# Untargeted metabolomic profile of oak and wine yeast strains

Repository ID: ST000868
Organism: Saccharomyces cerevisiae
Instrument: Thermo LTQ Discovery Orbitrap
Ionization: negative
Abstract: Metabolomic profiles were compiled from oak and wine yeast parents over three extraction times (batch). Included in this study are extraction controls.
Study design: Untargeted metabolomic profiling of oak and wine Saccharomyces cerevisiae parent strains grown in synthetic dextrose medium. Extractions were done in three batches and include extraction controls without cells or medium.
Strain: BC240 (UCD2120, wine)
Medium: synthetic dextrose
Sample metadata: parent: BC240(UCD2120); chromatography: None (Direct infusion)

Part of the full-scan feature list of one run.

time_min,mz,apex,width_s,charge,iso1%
0.21,131.035,5.2e4,9,-,-
0.21,488.859,4.7e4,3,-,-
0.21,217.053,4.2e4,4,-,-
0.21,312.094,3.3e4,2,-,-
0.21,228.099,2.8e4,3,-,-
0.22,367.106,3.0e6,4,1,11
0.22,174.089,7.4e5,8,1,7
0.22,325.126,4.2e5,4,-,-
0.22,247.064,3.6e5,4,-,-
0.22,307.085,2.6e5,4,-,-
0.22,184.002,2.5e5,7,-,-
0.22,215.033,2.2e5,4,-,-
0.22,354.152,1.8e5,5,-,-
0.22,187.042,1.6e5,5,-,-
0.22,344.033,1.1e5,5,-,-
0.22,412.957,6.9e4,5,-,-
0.22,276.848,6.5e4,7,-,-
0.22,127.021,5.8e4,4,-,-
0.22,341.907,5.6e4,5,-,-
0.22,217.030,5.6e4,4,-,-
0.22,280.995,5.5e4,7,-,-
0.22,302.968,5.0e4,5,-,-
0.22,229.024,4.5e4,6,-,-
0.22,336.962,4.5e4,6,-,-
0.22,169.032,3.6e4,4,-,-
0.22,164.957,3.5e4,5,-,-
0.22,201.089,3.4e4,5,-,-
0.22,241.218,3.4e4,3,-,-
0.23,145.062,1.4e6,12,-,-
0.23,113.025,4.8e5,12,-,-
0.23,127.052,1.4e5,12,-,-
0.23,168.028,1.1e5,8,-,-
0.23,308.796,1.0e5,6,-,-
0.23,267.963,9.5e4,7,-,-
0.23,180.931,9.4e4,7,-,-
0.23,277.074,8.7e4,4,-,-
0.23,376.945,8.5e4,8,-,-
0.23,352.936,7.7e4,6,-,-
0.23,154.063,6.3e4,5,-,-
0.23,175.062,4.3e4,6,-,-
0.23,318.942,4.1e4,5,-,-
0.23,156.991,1.7e5,10,-,-
0.23,118.051,1.0e5,11,-,-
0.23,168.991,9.3e4,8,-,-
0.23,104.036,7.7e4,6,-,-
0.23,281.979,7.3e4,6,-,-
0.23,396.984,5.3e4,7,-,-
0.23,173.094,5.0e4,9,-,-
0.23,284.099,4.5e4,2,-,-
0.23,115.921,4.4e4,7,-,-
0.23,298.115,4.0e4,3,-,-
0.23,239.078,3.0e4,5,-,-
0.24,359.120,7.4e5,5,1,16
0.24,89.025,4.8e5,7,-,-
0.24,119.035,2.4e5,13,-,-
0.24,161.046,2.1e5,7,-,-
0.24,218.878,1.5e5,7,-,-
0.24,134.916,1.1e5,8,-,-
0.24,225.062,1.1e5,5,-,-
0.24,251.990,7.3e4,4,-,-
0.24,243.039,4.9e4,5,-,-
0.24,266.005,4.9e4,5,-,-
0.24,186.046,4.5e4,6,-,-
0.24,330.870,3.0e4,4,-,-
0.25,179.057,1.4e6,5,1,7
0.25,142.976,2.7e5,11,-,-
0.25,128.960,2.1e5,9,-,-
0.25,59.014,1.9e5,14,-,-
0.25,202.904,1.4e5,8,-,-
0.25,316.855,7.0e4,5,-,-
0.25,216.124,5.5e4,5,-,-
0.25,286.865,5.2e4,6,-,-
0.25,154.976,5.1e4,6,-,-
0.25,302.839,4.6e4,8,-,-
0.25,215.104,3.8e4,9,-,-
0.25,266.979,2.4e4,3,-,-
0.26,143.035,1.7e5,10,-,-
0.26,167.044,5.2e4,8,-,-
0.26,212.045,4.5e4,6,-,-
0.26,782.917,3.8e4,3,-,-
0.26,228.920,3.5e4,4,-,-
0.27,281.108,1.2e5,6,-,-
0.27,172.099,3.5e4,3,-,-
0.28,300.881,6.6e4,7,-,-
0.28,183.018,6.5e4,7,-,-
0.28,320.823,4.1e4,7,-,-
0.28,314.896,2.4e4,3,-,-
0.28,680.225,5.3e4,5,-,-
0.28,153.017,3.6e4,7,-,-
0.28,346.838,3.5e4,9,-,-
0.28,196.810,2.9e4,5,-,-
0.28,221.013,2.7e4,3,-,-
0.29,147.068,5.2e4,9,-,-
0.29,99.926,4.0e4,14,-,-
0.29,251.098,3.6e4,4,-,-
0.29,266.872,2.4e4,4,-,-
0.30,192.994,8.0e4,11,-,-
0.30,116.960,6.2e4,11,-,-
0.30,238.877,3.5e4,6,-,-
0.31,236.861,1.5e5,8,-,-
0.32,318.864,6.9e4,9,-,-
0.32,264.914,4.7e4,12,-,-
0.32,192.958,4.5e4,13,-,-
0.32,399.750,3.1e4,6,-,-
0.32,143.012,6.9e4,10,-,-
0.32,256.920,5.8e4,10,-,-
0.32,280.924,4.7e4,8,-,-
0.32,252.886,2.7e4,6,-,-
0.33,200.924,3.4e4,14,-,-
0.33,157.028,3.1e4,7,-,-
0.33,238.859,3.0e4,3,-,-
0.34,278.966,7.3e4,5,-,-
0.34,158.971,6.7e4,9,-,-
0.34,222.903,5.7e4,10,-,-
0.34,250.898,4.9e4,12,-,-
0.34,530.467,3.3e4,4,-,-
0.34,177.904,2.7e4,3,-,-
0.35,264.950,8.8e4,11,-,-
0.35,304.849,7.1e4,9,-,-
0.35,178.942,4.1e4,11,-,-
0.36,220.888,3.1e5,12,-,-
0.36,173.105,1.6e5,19,-,-
0.36,160.950,1.0e5,8,-,-
0.36,145.099,5.9e4,22,-,-
0.36,270.935,5.5e4,10,-,-
0.36,276.854,5.4e4,10,-,-
0.36,342.826,5.3e4,11,-,-
0.36,278.902,4.6e4,17,-,-
0.36,308.891,4.5e4,8,-,-
0.36,174.955,4.4e4,8,-,-
0.36,159.007,4.3e4,12,-,-
0.36,782.910,4.2e4,21,-,-
0.36,100.965,4.1e4,7,-,-
0.36,115.017,2.9e4,3,-,-
0.37,206.929,5.2e4,22,-,-
0.37,270.881,5.0e4,21,-,-
0.37,294.876,4.3e4,7,-,-
0.37,195.736,4.2e4,4,-,-
0.38,288.875,7.1e4,12,-,-
0.38,248.940,6.2e4,21,-,-
0.38,192.904,4.2e4,15,-,-
0.38,234.925,2.7e4,3,-,-
0.39,210.914,1.1e5,11,-,-
0.40,302.891,8.4e4,7,-,-
0.40,195.087,4.7e4,22,-,-
0.40,196.906,2.7e4,8,-,-
0.41,263.028,2.2e4,4,-,-
0.41,87.492,2.2e4,5,-,-
0.41,260.880,8.8e4,11,-,-
0.41,180.989,6.2e4,12,-,-
0.41,99.007,5.5e4,6,-,-
0.41,316.886,5.1e4,9,-,-
0.41,236.919,4.9e4,11,-,-
0.41,100.986,3.8e4,9,-,-
0.41,262.955,3.7e4,5,-,-
0.42,292.917,5.0e4,15,-,-
0.42,220.945,4.9e4,19,-,-
0.44,214.940,4.7e4,13,-,-
0.44,213.086,3.5e4,17,-,-
0.44,399.766,3.0e4,5,-,-
0.44,216.005,2.8e4,7,-,-
0.45,248.976,7.9e4,16,-,-
0.45,302.927,5.2e4,10,-,-
0.45,195.721,4.2e4,11,-,-
0.45,304.869,3.0e4,3,-,-
0.46,680.223,3.5e4,4,-,-
0.46,381.232,3.1e4,4,-,-
0.46,530.467,2.8e4,4,-,-
0.46,196.809,2.7e4,7,-,-
0.48,699.872,4.5e4,3,-,-
0.48,782.901,3.8e4,6,-,-
0.48,180.952,2.8e4,5,-,-
0.51,199.002,4.3e4,5,-,-
0.51,182.989,4.3e4,7,-,-
0.51,228.932,3.9e4,3,-,-
0.52,204.914,3.8e5,10,-,-
0.52,310.878,7.3e4,8,-,-
0.52,99.043,7.0e4,3,-,-
0.52,122.968,6.9e4,3,-,-
0.52,238.901,5.8e4,7,-,-
0.52,316.878,5.1e4,4,-,-
0.52,68.996,4.7e4,21,-,-
0.52,95.981,4.5e4,6,-,-
0.52,214.976,4.1e4,11,-,-
0.54,680.194,4.6e4,5,-,-
0.57,381.232,5.1e4,10,-,-
0.58,196.809,3.3e4,11,-,-
0.58,299.202,2.9e4,3,-,-
0.58,318.120,2.1e4,3,-,-
0.58,164.979,3.2e4,9,-,-
0.58,198.955,3.2e4,6,-,-
0.60,246.981,3.8e4,5,-,-
0.62,99.007,4.8e4,7,-,-
0.62,279.164,3.9e4,2,-,-
0.62,122.968,3.4e4,3,-,-
0.62,144.976,3.2e4,3,-,-
0.63,699.868,3.9e4,7,-,-
0.63,192.994,2.8e4,5,-,-
0.63,150.963,2.3e4,5,-,-
0.64,218.950,3.6e4,4,-,-
0.64,219.950,2.8e4,5,-,-
0.65,321.211,2.7e4,3,-,-
0.67,282.252,4.5e4,7,-,-
0.67,272.958,4.1e4,3,-,-
0.67,186.930,3.7e4,5,-,-
0.67,216.124,2.8e4,7,-,-
0.67,269.249,3.0e4,2,-,-
0.69,238.901,4.5e4,6,-,-
0.69,166.958,3.0e4,7,-,-
